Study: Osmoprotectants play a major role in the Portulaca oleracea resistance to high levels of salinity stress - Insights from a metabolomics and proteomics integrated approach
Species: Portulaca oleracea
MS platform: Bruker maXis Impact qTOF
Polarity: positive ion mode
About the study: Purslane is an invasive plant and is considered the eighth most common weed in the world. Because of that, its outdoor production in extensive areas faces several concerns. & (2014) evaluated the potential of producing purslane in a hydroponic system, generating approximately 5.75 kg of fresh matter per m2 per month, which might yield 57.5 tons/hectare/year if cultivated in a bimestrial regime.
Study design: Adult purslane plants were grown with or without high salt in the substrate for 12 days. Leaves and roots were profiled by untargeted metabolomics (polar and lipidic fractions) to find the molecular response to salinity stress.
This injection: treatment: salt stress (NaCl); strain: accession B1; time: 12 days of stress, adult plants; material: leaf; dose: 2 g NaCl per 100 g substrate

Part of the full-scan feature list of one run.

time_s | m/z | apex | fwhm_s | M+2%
5 | 122.1 | 1.5e3 | 2 | -
5 | 245.1 | 1.2e3 | 1 | -
6 | 930.2 | 2.3e3 | 3 | -
6 | 907.5 | 1.7e3 | 3 | -
6 | 237.1 | 1.4e3 | 1 | -
6 | 884.5 | 2.2e3 | 2 | -
6 | 378.9 | 2.1e3 | 3 | -
6 | 952.8 | 2.8e3 | 3 | -
6 | 975.5 | 2.7e3 | 3 | -
6 | 998.1 | 2.7e3 | 3 | -
6 | 446.9 | 2.0e3 | 2 | -
7 | 288.9 | 2.4e3 | 4 | -
7 | 669.4 | 1.7e3 | 2 | -
7 | 161.0 | 1.2e3 | 2 | -
7 | 197.0 | 2.3e3 | 4 | -
7 | 277.0 | 1.8e3 | 3 | -
7 | 246.1 | 9.8e2 | 2 | -
7 | 424.9 | 2.2e3 | 4 | -
8 | 175.0 | 2.1e3 | 7 | -
9 | 135.0 | 1.6e3 | 5 | -
12 | 160.0 | 1.6e3 | 5 | -
12 | 149.0 | 2.2e3 | 35 | -
14 | 220.0 | 1.9e3 | 6 | -
15 | 103.1 | 2.2e3 | 35 | -
15 | 236.0 | 1.5e3 | 3 | -
19 | 236.0 | 1.6e3 | 3 | -
20 | 225.1 | 1.2e3 | 4 | -
25 | 160.0 | 1.9e3 | 14 | -
27 | 105.0 | 1.3e3 | 3 | -
34 | 160.0 | 1.5e3 | 3 | -
38 | 105.0 | 1.4e3 | 3 | -
41 | 218.0 | 1.8e3 | 33 | -
41 | 160.0 | 2.2e3 | 5 | -
41 | 177.0 | 2.2e3 | 33 | -
43 | 175.1 | 2.9e3 | 2 | -
44 | 204.0 | 2.3e3 | 4 | -
44 | 86.5 | 1.7e3 | 4 | -
44 | 373.0 | 3.0e3 | 2 | -
44 | 102.6 | 2.7e3 | 5 | -
44 | 375.0 | 1.5e3 | 2 | -
